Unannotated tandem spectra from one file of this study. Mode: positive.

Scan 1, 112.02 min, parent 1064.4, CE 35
MZ	rel. int.
636.4	44
812.2	21
849.5	48
850.7	20
939.9	57
973.3	79
990.1	67
1045.8	22
1046.9	26
1062.8	100

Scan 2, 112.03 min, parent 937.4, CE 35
MZ	rel. int.
522.9	5
540.8	5
669.3	7
780.4	5
803.3	26
917.2	5
919.7	100
921.0	6
923.8	5
924.9	16

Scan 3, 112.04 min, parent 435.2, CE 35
MZ	rel. int.
300.5	24
367.6	100

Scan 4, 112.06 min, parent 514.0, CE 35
MZ	rel. int.
205.9	15
248.0	17
274.1	15
304.0	15
334.0	22
379.4	36
380.1	42
453.2	100
468.3	13
470.8	21

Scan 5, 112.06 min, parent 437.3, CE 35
MZ	rel. int.
303.2	100
304.1	4
377.2	4

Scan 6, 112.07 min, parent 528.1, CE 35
MZ	rel. int.
229.8	6
259.8	13
324.1	7
333.9	19
362.0	8
382.0	7
384.1	11
394.1	100
415.2	20
468.2	48

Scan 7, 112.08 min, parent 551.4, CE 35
MZ	rel. int.
417.0	41
467.9	38
476.2	40
477.5	48
487.0	40
490.1	100
490.7	47
508.1	98
533.0	96
534.3	42

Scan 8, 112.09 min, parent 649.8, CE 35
MZ	rel. int.
369.9	24
375.2	37
387.0	21
415.3	31
441.5	50
442.1	100
500.2	25
514.9	26
516.1	22
532.2	25

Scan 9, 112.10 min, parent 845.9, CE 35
MZ	rel. int.
661.5	42
684.4	28
708.5	40
728.6	41
731.0	54
769.5	36
820.5	29
827.6	100
828.5	77
834.5	52

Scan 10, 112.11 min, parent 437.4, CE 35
MZ	rel. int.
303.1	100
304.2	5
369.8	6
377.3	3

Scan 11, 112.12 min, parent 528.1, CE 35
MZ	rel. int.
259.9	14
324.2	10
334.0	20
362.0	10
364.0	7
382.0	9
384.0	15
393.5	13
394.2	100
468.1	86

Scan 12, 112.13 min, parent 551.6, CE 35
MZ	rel. int.
467.8	24
484.1	56
489.3	30
490.2	51
492.8	18
507.6	24
508.2	18
533.5	100
534.4	22
536.3	19

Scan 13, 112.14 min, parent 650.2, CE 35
MZ	rel. int.
308.0	22
352.0	45
375.1	41
438.2	41
441.9	100
443.0	97
468.0	22
486.2	24
516.2	55
531.3	28

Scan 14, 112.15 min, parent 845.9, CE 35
MZ	rel. int.
601.0	24
602.3	44
720.7	26
753.5	100
759.5	25
785.9	38
827.9	96
828.8	62
830.9	49
846.0	25

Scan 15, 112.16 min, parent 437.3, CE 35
MZ	rel. int.
303.1	100
304.1	3
377.3	3

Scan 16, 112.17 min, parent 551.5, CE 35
MZ	rel. int.
467.2	29
478.1	35
479.3	38
484.3	37
490.2	100
506.4	35
507.3	52
533.2	64
534.3	53
551.9	33

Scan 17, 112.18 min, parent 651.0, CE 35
MZ	rel. int.
309.1	12
376.1	22
385.3	11
438.3	10
442.1	9
443.1	100
443.7	36
531.2	63
532.2	16
583.5	9

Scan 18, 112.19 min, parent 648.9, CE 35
MZ	rel. int.
240.5	15
307.7	12
374.6	29
415.2	14
441.6	100
499.7	32
514.2	21
515.1	19
531.4	38
631.4	22

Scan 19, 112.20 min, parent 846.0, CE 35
MZ	rel. int.
569.4	19
668.8	29
678.8	14
699.3	13
753.2	17
782.6	13
785.2	17
802.8	12
827.6	100
828.5	81

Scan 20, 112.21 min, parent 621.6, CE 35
MZ	rel. int.
505.2	59
540.2	37
549.5	47
554.5	94
557.9	40
560.8	36
562.1	50
577.6	41
603.2	100
621.4	99

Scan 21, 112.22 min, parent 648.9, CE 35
MZ	rel. int.
307.6	20
374.7	60
383.6	15
415.2	15
432.6	18
441.8	100
499.6	38
514.1	32
515.1	18
531.3	24

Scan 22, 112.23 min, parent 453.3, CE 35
MZ	rel. int.
259.0	28
303.2	31
319.0	49
331.2	62
363.9	39
386.0	98
386.8	29
396.3	48
397.2	100
435.2	71

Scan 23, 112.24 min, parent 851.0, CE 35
MZ	rel. int.
668.4	47
697.7	39
716.3	46
782.8	54
807.8	43
832.0	40
832.7	77
835.0	81
836.5	100
837.7	37

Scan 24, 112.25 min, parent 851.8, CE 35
MZ	rel. int.
437.3	100

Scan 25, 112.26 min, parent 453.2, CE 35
MZ	rel. int.
259.0	18
277.1	35
302.8	15
318.0	15
319.0	64
331.3	100
385.9	70
396.2	26
397.2	36
435.4	32

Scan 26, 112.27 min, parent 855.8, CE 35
MZ	rel. int.
441.2	62
721.2	100
770.7	46
786.6	52
837.4	78
838.2	50
839.3	80
840.7	60
841.9	53
843.0	77

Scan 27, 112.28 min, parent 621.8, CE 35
MZ	rel. int.
318.7	50
401.0	38
484.5	32
495.9	53
529.2	54
545.9	41
554.5	70
577.1	47
580.8	37
603.6	100

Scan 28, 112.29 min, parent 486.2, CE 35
MZ	rel. int.
277.9	4
351.6	5
352.4	5
364.2	5
395.5	6
419.5	13
441.0	9
468.0	100
469.2	5
486.1	6

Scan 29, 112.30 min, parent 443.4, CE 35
MZ	rel. int.
242.0	4
308.9	32
376.0	100

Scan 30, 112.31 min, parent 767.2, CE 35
MZ	rel. int.
351.9	21
420.1	23
468.1	51
485.9	23
498.1	17
528.1	24
554.2	75
602.0	16
604.1	17
632.2	100

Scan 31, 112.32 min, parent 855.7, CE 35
MZ	rel. int.
439.3	92
674.3	60
720.9	71
764.9	59
770.3	59
786.7	87
836.7	95
837.6	100
838.5	70
839.9	74

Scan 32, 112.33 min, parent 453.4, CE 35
MZ	rel. int.
277.2	41
294.6	22
319.1	57
331.2	38
385.7	100
386.8	27
396.1	16
397.2	48
433.7	16
435.3	52

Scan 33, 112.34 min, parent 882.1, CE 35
MZ	rel. int.
438.2	6
467.1	7
468.2	100
485.2	12
485.9	6
528.1	6
604.1	8
614.3	8
747.4	10
748.2	40

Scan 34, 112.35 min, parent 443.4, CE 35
MZ	rel. int.
242.0	5
308.8	34
375.9	100

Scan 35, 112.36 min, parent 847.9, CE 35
MZ	rel. int.
415.2	56
416.3	47
432.1	100
433.1	52
764.1	7
778.6	7
828.2	12
829.8	7
835.4	8
837.2	8

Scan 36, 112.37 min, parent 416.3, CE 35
MZ	rel. int.
118.9	100
119.9	28
126.9	11
133.0	18
247.0	8
277.0	15
278.0	7
279.2	6
295.1	35
296.2	14

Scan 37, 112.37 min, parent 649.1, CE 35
MZ	rel. int.
307.5	18
370.0	7
374.5	31
415.4	12
432.6	9
441.7	100
499.6	31
515.0	16
531.3	17
631.2	8

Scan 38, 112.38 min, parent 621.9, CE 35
MZ	rel. int.
385.1	38
448.1	47
457.8	48
487.0	74
505.2	56
554.8	100
578.3	39
603.1	85
603.9	48
621.8	60

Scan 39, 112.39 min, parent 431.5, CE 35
MZ	rel. int.
241.2	10
297.0	7
341.1	13
343.2	77
358.7	24
359.8	29
360.8	100
382.2	12
386.3	9
431.3	9

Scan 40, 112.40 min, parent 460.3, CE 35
MZ	rel. int.
295.1	8
393.5	7
397.2	5
415.3	100

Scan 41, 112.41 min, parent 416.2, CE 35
MZ	rel. int.
118.9	100
126.8	12
132.9	15
150.9	5
247.0	7
259.1	5
276.9	17
279.0	7
295.1	39

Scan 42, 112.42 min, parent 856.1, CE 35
MZ	rel. int.
438.4	52
439.3	94
440.4	54
605.2	55
691.1	54
721.3	57
837.2	71
838.4	100
839.6	65
842.4	70

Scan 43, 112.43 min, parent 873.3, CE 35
MZ	rel. int.
568.8	54
716.7	45
739.2	100
750.9	49
783.8	58
814.6	60
854.8	68
855.7	53
859.3	49
863.7	53

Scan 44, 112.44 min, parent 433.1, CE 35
MZ	rel. int.
415.2	46
416.1	100

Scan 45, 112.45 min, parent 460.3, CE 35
MZ	rel. int.
295.1	6
326.2	6
326.9	3
392.8	5
393.7	9
397.3	7
415.2	100

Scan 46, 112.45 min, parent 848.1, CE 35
MZ	rel. int.
416.2	71
432.1	93
433.1	100
713.4	46
780.6	29
803.6	34
828.3	25
829.5	26
832.9	33
835.6	65

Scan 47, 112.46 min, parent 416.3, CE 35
MZ	rel. int.
118.8	100
119.9	23
126.8	10
132.8	13
151.0	4
247.0	7
277.0	20
279.1	6
295.1	36
296.1	8

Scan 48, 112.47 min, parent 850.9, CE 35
MZ	rel. int.
668.5	47
728.6	24
766.6	34
770.9	41
777.4	25
778.0	29
791.6	28
832.7	100
833.8	35
834.6	28

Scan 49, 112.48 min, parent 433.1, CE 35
MZ	rel. int.
415.2	28
416.2	100

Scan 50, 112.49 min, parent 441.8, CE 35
MZ	rel. int.
240.5	3
307.7	36
374.6	100

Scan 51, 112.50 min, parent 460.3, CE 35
MZ	rel. int.
277.0	3
281.1	5
295.1	7
392.6	5
393.6	4
397.4	5
415.2	100

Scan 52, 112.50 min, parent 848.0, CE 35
MZ	rel. int.
415.3	86
416.3	80
432.1	100
433.0	69
605.8	17
709.8	15
756.9	17
781.7	23
827.7	38
832.4	17

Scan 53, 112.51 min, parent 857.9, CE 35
MZ	rel. int.
443.2	14
531.2	15
637.1	10
649.3	12
650.1	100
722.5	13
724.1	13
769.4	40
839.0	12
839.8	10

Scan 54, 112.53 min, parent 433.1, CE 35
MZ	rel. int.
366.1	4
415.4	100
416.3	96

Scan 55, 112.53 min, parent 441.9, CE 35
MZ	rel. int.
240.6	4
307.6	41
374.4	100
375.1	21

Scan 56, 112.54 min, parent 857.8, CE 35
MZ	rel. int.
376.2	10
443.1	42
531.1	21
649.2	19
650.1	100
738.1	7
767.2	9
768.7	15
769.3	40
839.1	6

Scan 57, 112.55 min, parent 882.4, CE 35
MZ	rel. int.
438.2	15
467.5	16
468.1	100
486.0	16
528.1	18
554.3	17
604.2	17
614.2	24
747.6	21
748.3	69

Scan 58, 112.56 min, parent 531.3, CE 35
MZ	rel. int.
220.1	37
235.1	100
243.0	39
261.0	17
279.0	12
307.1	64
396.6	10
397.4	37
411.3	100
471.2	15

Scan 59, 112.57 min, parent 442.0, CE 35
MZ	rel. int.
307.5	26
308.2	7
374.7	100

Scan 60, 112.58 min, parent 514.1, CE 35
MZ	rel. int.
206.0	37
248.2	32
260.1	21
274.0	28
304.0	19
334.0	31
380.1	100
439.9	13
453.2	99
470.3	18
